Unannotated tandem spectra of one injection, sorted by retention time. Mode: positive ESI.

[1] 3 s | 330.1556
186.0893|51 207.1773|13 245.0689|12 256.1156|15 258.1916|17 266.8200|13 272.0261|19 295.1397|30 312.1704|34 313.1759|100

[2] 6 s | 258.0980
109.1276|4 186.0135|4 199.1144|5 212.1039|5 213.0860|4 215.1259|4 223.1671|5 229.2603|5 240.2487|15 241.2296|100

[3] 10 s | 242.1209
142.0495|9 169.1425|6 182.1251|42 183.1061|14 196.0652|6 200.1036|8 202.8237|7 206.2648|5 224.1512|100 225.1243|44

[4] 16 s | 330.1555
169.0881|10 186.1185|40 207.1938|14 253.1904|13 258.1443|11 267.1757|15 272.1521|16 295.1920|15 312.2140|31 313.1468|100

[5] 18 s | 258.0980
184.0832|5 195.0007|10 198.9013|4 200.0477|4 213.1413|5 223.1406|14 226.2498|5 237.9840|7 240.1376|27 241.0960|100

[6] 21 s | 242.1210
123.1413|18 182.0536|33 183.0302|21 184.1411|35 196.2444|13 197.9865|14 200.1590|30 207.1709|17 224.0035|71 225.0080|100

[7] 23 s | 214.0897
111.0438|31 123.0943|16 141.1262|16 155.1517|34 156.0769|27 157.0423|45 178.1802|24 182.1355|33 196.1344|100 197.1413|91

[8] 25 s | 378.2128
97.0706|26 99.0940|18 115.0522|18 123.1246|18 248.1415|23 318.0798|42 325.2029|19 343.2391|34 360.1777|75 361.1767|100

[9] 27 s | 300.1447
215.0034|4 240.1776|6 241.1354|7 242.0834|5 244.1189|4 258.2870|4 265.3242|4 268.1445|5 282.2291|52 283.1240|100

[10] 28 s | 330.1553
183.2307|9 186.0812|51 207.1242|12 245.0269|12 253.2076|28 256.0962|13 270.2739|15 272.2429|11 312.1727|32 313.1487|100

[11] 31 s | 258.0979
168.1427|3 173.1086|3 200.1608|7 212.0102|7 213.2603|4 216.1797|8 223.1789|13 226.2477|6 240.1453|28 241.1730|100

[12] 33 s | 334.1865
97.0908|39 101.1248|45 109.0553|25 113.0585|26 167.0971|24 169.1393|35 171.0940|35 299.2216|28 316.3537|41 317.0966|100

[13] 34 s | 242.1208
182.1749|44 196.0548|24 197.1360|27 198.1767|14 200.1879|14 201.1650|15 206.2314|34 207.2042|16 224.1893|92 225.1608|100

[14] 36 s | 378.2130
97.0776|28 115.1099|29 123.0533|23 157.1555|28 293.0610|37 318.0625|39 337.1663|19 342.9422|39 360.2924|100 361.1783|79

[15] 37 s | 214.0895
58.0747|28 88.0988|31 124.0908|24 154.1685|35 158.0919|71 173.1081|78 185.0042|25 186.1799|36 196.1385|75 197.2266|100

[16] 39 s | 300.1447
214.9948|6 241.0721|10 254.1646|18 256.2366|9 258.9051|7 265.1848|6 272.0247|7 281.3147|5 282.1861|45 283.0901|100

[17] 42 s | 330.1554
145.0290|16 185.9824|37 207.0740|41 253.0584|32 256.1464|13 267.2144|26 269.9479|18 295.2398|21 312.0150|62 313.0966|100

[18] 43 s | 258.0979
183.1570|3 198.1890|7 211.1395|12 212.0655|5 213.2435|8 223.0872|14 228.0192|3 230.0327|3 240.1679|18 241.1219|100

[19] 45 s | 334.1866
97.1183|32 99.0433|38 101.0482|37 109.0522|29 113.0937|35 149.0800|29 167.0755|37 169.0944|29 171.1073|53 317.0965|100

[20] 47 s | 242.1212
141.1556|7 150.0464|7 154.1036|9 182.1556|57 197.2225|21 201.0246|18 206.9138|9 212.2596|12 215.1837|7 224.1543|100

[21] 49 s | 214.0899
125.1259|14 153.1836|10 154.1993|24 155.1895|17 156.1239|10 158.2027|32 169.1898|13 179.1129|16 196.1358|100 197.1384|28

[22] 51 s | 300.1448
223.0489|4 241.1639|5 242.0951|4 254.1236|14 258.1079|5 265.1943|6 269.1931|4 270.2435|5 282.1802|32 283.1283|100

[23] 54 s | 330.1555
145.1237|8 169.2203|18 186.0302|31 207.1717|12 253.1582|18 270.0881|10 295.1081|8 311.0681|10 312.1964|21 313.1115|100

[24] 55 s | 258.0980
156.0432|3 186.1083|4 193.8633|4 199.1339|3 216.0884|5 217.2226|3 223.1085|7 239.0168|4 240.0897|23 241.1777|100

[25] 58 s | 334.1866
97.0381|52 101.1225|38 109.0436|33 115.0678|32 123.1026|26 169.1053|30 171.2034|48 299.1631|30 316.0883|27 317.1829|100

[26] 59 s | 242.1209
122.1455|20 152.8793|14 168.0507|21 182.0802|40 183.2253|22 196.2295|15 199.9955|13 212.0626|11 224.1223|100 225.1782|44

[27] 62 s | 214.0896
101.1372|8 128.1440|14 155.1898|13 158.1248|22 168.1987|10 171.1649|16 178.1607|9 184.1130|8 196.0815|100 197.2167|61

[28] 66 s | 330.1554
145.1908|16 169.1260|11 186.0328|36 207.1865|21 253.1868|15 269.9602|10 270.9821|11 295.1442|10 312.0474|32 313.1749|100

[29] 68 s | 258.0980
108.9923|5 184.1456|5 197.9799|6 212.1332|11 216.1063|7 217.0125|5 223.1333|13 240.1159|31 241.1304|100 249.2780|4

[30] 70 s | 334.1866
97.1133|36 101.0852|32 112.9949|25 115.1072|27 166.8822|28 169.1298|20 171.1076|36 299.1489|34 316.1550|29 317.1255|100

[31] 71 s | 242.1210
182.1666|25 184.1702|19 196.1755|47 200.0871|17 201.1313|27 206.1987|24 214.1700|16 220.2057|21 224.2692|86 225.1539|100

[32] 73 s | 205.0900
116.1579|4 145.1264|15 147.0997|16 149.0646|46 159.0797|8 161.1279|15 163.1411|17 177.1661|39 187.1237|100 188.0125|10

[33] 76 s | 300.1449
168.1486|6 212.2119|6 222.1737|4 242.1597|8 254.1180|7 259.1399|4 265.1199|7 270.0191|4 282.0575|45 283.1752|100

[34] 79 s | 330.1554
186.1100|29 207.1313|17 244.9432|12 253.2245|14 254.0865|12 256.1982|13 270.0803|19 272.1931|12 312.1949|45 313.2027|100

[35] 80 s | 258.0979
139.0798|3 173.0031|3 186.0476|5 213.1176|12 214.1367|4 217.0637|4 221.9329|4 223.1501|10 240.0090|19 241.1325|100

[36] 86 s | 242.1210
126.1068|7 171.9805|8 182.1046|25 183.1516|12 184.1157|10 186.0346|10 196.1315|30 206.1577|7 224.2290|100 225.1566|87

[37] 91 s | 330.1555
169.0970|9 186.1841|24 207.2079|16 253.2605|14 258.1874|9 270.1491|10 294.3675|8 295.2131|14 312.0811|32 313.1274|100

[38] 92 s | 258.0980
187.8330|3 212.0361|4 213.2611|8 216.1434|5 217.0532|3 222.0363|2 223.0877|2 240.0298|14 241.1526|100 241.8437|3

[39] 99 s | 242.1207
101.1228|10 170.1688|8 181.0187|12 182.2078|29 183.2159|25 200.2291|23 213.9792|12 222.1757|8 224.1218|100 225.1802|49

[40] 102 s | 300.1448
212.2084|4 225.1068|4 237.1393|5 240.1858|7 241.1071|5 256.1046|4 258.2204|7 264.0258|6 282.2673|35 283.1819|100

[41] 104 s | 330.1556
169.1613|12 186.1848|33 207.1933|14 253.1520|19 256.1301|9 267.1629|12 270.0732|14 271.0806|16 312.2805|31 313.1502|100

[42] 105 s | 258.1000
181.0999|4 198.2526|3 212.2386|7 213.1421|12 215.0724|4 216.8800|3 223.1547|10 239.2068|4 240.1675|21 241.1188|100

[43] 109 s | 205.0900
109.1411|10 133.0755|9 145.1344|17 149.0850|75 159.1101|19 161.1918|15 163.0660|29 164.0638|7 177.1841|29 187.2249|100

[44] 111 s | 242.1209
182.1498|72 183.0989|17 193.2257|10 194.9992|8 196.1953|16 200.2423|18 212.1098|24 214.1043|11 224.2255|100 225.2432|58

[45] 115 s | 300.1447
144.0819|5 237.1403|5 241.1080|9 242.0978|11 246.9224|7 256.0739|5 265.2381|12 280.8966|7 282.1104|67 283.0902|100

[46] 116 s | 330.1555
145.1078|7 169.1133|9 186.0541|25 207.1104|8 245.0916|9 253.2211|8 267.1460|6 295.0711|20 312.2341|29 313.1713|100

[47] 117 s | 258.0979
151.1598|3 181.1697|3 212.1650|4 213.1623|3 222.0357|3 223.1460|9 238.2451|4 240.2271|18 241.0814|100 241.7500|3

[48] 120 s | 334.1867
97.0427|39 99.0698|27 101.0616|49 113.0805|28 115.1123|24 149.1537|27 171.0510|41 299.1537|28 316.3777|52 317.1334|100

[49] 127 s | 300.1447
210.0757|4 240.2397|4 240.9790|5 242.2180|6 256.1750|5 258.9984|6 265.0213|9 268.1154|3 282.0511|41 283.0993|100

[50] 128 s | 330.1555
169.1499|5 186.1058|10 207.1898|8 253.1626|6 256.2731|8 270.2625|5 295.2254|5 312.2324|19 313.1293|44 330.1539|100

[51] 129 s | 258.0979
183.2239|4 210.2555|2 213.1313|5 214.0306|3 216.2385|3 222.9841|19 240.1692|22 241.1165|100

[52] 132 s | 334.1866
101.0555|9 169.0547|8 171.1412|8 273.9707|6 299.1110|8 310.8493|10 316.0077|20 317.1178|36 325.2897|100 326.2604|8

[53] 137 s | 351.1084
171.1713|30 172.1728|14 210.1115|100 211.1169|48 218.1659|40 293.0618|30 304.2893|17 331.2715|29 332.2955|52 333.2061|62

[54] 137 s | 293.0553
97.0049|100 101.0597|19 119.0704|32 149.0365|24 165.0315|11 167.0471|25 177.1027|39 197.0578|98 215.0684|84 243.0188|27

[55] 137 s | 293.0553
197.0468|38 215.0472|100 243.0163|16 261.0117|95 275.0398|58

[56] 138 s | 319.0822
110.0650|100 111.0682|12 133.0849|8 162.1112|10 163.1172|35 164.1226|11 192.0963|10 271.1692|19 272.1743|40 273.1797|18

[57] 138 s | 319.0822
163.1373|33 199.0779|16 221.2010|19 271.1097|31 272.1773|61 273.1391|35 299.0592|50 300.1655|100 301.1555|92 302.1496|26

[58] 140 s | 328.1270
90.0629|24 103.0392|14 103.0756|15 114.0663|31 132.0772|16 133.0863|100 134.0898|61 177.1131|15 178.1158|23 293.1230|15

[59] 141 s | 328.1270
114.1065|32 133.0701|73 134.0984|48 177.0898|35 178.1880|28 222.1385|21 283.1881|23 284.2702|23 310.1719|56 311.1508|100

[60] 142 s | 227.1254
114.0664|100 125.0964|6 127.0158|12 152.0820|4 153.0855|5 167.0797|7 171.1021|6 194.0930|6 195.0966|9 227.1260|38

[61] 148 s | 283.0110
89.0922|58 133.0328|73 166.2056|13 177.1443|100 195.1808|18 219.0734|9 221.2109|12 239.2716|16 265.2023|24 266.0789|9

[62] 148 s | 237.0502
104.0680|9 119.0371|19 141.1611|5 162.1086|6 163.1389|4 173.1151|5 177.1049|5 179.1171|7 204.9594|100 219.0489|19

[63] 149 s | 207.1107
95.1120|6 107.1395|6 120.9483|9 131.0569|18 141.0138|12 143.1314|43 147.1550|12 165.1996|25 189.1237|100 190.1714|21

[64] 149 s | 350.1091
136.0191|15 171.1555|4 173.0881|19 174.1847|4 210.0927|15 218.0783|3 237.0254|100 317.1550|3 331.2930|5 332.2834|7

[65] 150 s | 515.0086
104.9924|33 186.9958|100 268.9991|49

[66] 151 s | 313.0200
181.0572|100 190.1158|42 226.9615|40 231.0219|87 238.1891|68 253.2053|58 255.1750|41 269.0776|62 281.1812|56 295.2138|53

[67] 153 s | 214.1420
150.1396|94 151.0874|100 153.1519|42 154.1805|15 182.0916|14 185.1644|17 186.1349|22 195.1444|28 196.2277|79 197.0849|11

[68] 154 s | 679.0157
104.9922|11 186.9958|49 268.9989|100

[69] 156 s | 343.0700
138.0519|19 196.9904|13 198.0120|100 210.9592|8 241.1403|8 255.2104|9 261.1173|12 268.1307|16 301.1213|15 311.0236|96

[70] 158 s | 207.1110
121.1077|31 123.0735|20 133.0290|30 145.0919|24 147.1288|28 149.1584|18 161.1306|38 165.0156|21 178.1329|20 189.1754|100

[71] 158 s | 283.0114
89.0435|57 133.0347|95 177.0519|100 195.1167|24 208.1068|19 209.1470|12 222.9025|18 251.0850|14 265.0583|57 266.0387|19

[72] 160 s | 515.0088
104.9924|34 186.9959|100 268.9991|47

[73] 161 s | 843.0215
515.0082|18 597.0118|6 677.4193|2 678.9942|100 761.0001|37

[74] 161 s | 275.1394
99.1333|5 125.0663|75 143.0492|10 173.0589|12 177.0644|39 193.1046|3 229.0038|3 243.0839|100 257.2068|7 258.1321|6

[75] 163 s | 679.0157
104.9923|11 186.9958|47 268.9990|100

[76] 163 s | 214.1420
123.1363|16 140.0341|16 150.0882|47 151.1197|100 178.2097|5 179.0892|6 186.1054|8 195.1838|18 196.2026|32 197.1804|7

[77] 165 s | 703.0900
350.9504|65 382.9555|100 538.8796|23 620.2165|3 620.9382|32

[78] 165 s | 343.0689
137.9751|17 197.1340|7 198.0283|74 211.0519|5 241.1891|5 254.9907|9 261.0481|10 268.1245|5 282.9824|4 311.0259|100

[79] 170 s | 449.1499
260.9932|7 337.0246|56 393.0874|100 449.1483|12

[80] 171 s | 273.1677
114.0665|1 133.0834|17 133.1067|1 273.1679|100

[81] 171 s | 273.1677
114.1237|3 133.0437|100 171.0930|4 187.1819|3 191.0730|3 213.1473|3 241.2399|11 245.1696|6 255.2142|55 256.1981|8

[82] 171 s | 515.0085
104.9924|33 123.0420|10 128.9538|46 181.0839|9 186.9958|100 268.8954|15 268.9990|44 350.9821|24 351.2502|12 374.8531|8

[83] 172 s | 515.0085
311.1645|13 383.0030|19 385.1092|16 427.1797|9 432.8947|100 455.2131|13 456.8951|12 471.4320|10 497.2011|70 498.3256|22

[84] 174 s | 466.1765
128.9538|5 337.0242|27 393.0871|100 449.1484|7 466.1782|2

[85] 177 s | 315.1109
187.1433|13 227.1325|13 244.1803|16 255.2200|18 257.0602|15 268.1568|23 269.1867|49 283.2386|55 297.2019|100 298.2413|19

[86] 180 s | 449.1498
260.9930|7 337.0244|57 393.0872|100 449.1490|11

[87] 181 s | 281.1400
163.0948|4 188.0903|7 189.0965|7 205.1056|17 206.1118|20 220.1166|45 221.1226|100 248.1115|5 249.1176|11 281.1436|5

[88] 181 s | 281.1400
205.1099|17 206.1260|14 220.1104|9 221.1516|18 248.1542|49 249.1497|100 263.1539|8

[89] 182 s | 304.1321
140.1103|28 145.1095|12 146.1726|14 205.9313|11 244.1633|20 271.2355|28 272.1541|30 285.2313|23 286.2024|100 287.1725|81

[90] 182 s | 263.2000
104.9924|3 130.0866|34 156.1387|8 174.1492|100 263.1971|56

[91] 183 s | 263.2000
130.0556|61 174.1412|100 203.1344|3 217.1247|3 221.1795|3 227.2091|3 231.2159|2 235.2480|2 245.1473|26

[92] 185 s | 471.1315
365.3388|3 366.3648|2 411.2004|2 413.2246|2 438.2881|2 439.1941|2 452.3965|2 453.2934|10 454.2990|2 471.1338|100

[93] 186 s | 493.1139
391.0727|26 419.0155|29 433.1598|57 435.2317|35 437.1867|24 456.2667|83 457.3001|46 461.2349|22 474.2672|35 475.1911|100

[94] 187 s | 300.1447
145.0801|13 210.1321|12 240.1918|10 241.1690|19 254.2020|8 265.2385|10 268.3195|20 272.2506|29 282.1548|57 283.1417|100

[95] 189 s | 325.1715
109.0035|8 237.0462|3 262.1552|43 265.1345|5 267.1147|4 279.1583|3 280.1056|33 293.2660|5 307.1459|28 325.1683|100

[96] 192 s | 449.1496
260.9932|9 337.0243|59 393.0872|100 449.1465|12

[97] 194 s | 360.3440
99.0448|100 106.8975|66 123.0811|87 128.9536|59 176.1748|57 266.9769|59 307.8178|53

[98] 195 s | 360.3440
283.2149|3 300.1381|6 300.9873|4 302.2566|100 317.1239|6 324.2804|3 325.1790|8 328.3571|8 332.3694|4 343.1963|44

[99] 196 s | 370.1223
156.0342|9 167.1196|4 294.0751|15 311.2475|36 312.2675|13 322.1758|100 338.1024|36 351.3002|3 352.1933|6 353.1483|5

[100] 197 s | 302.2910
143.0819|46 144.0659|5 145.0721|100 162.0987|9 270.2653|3

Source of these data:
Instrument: LTQ Velos ETD
Run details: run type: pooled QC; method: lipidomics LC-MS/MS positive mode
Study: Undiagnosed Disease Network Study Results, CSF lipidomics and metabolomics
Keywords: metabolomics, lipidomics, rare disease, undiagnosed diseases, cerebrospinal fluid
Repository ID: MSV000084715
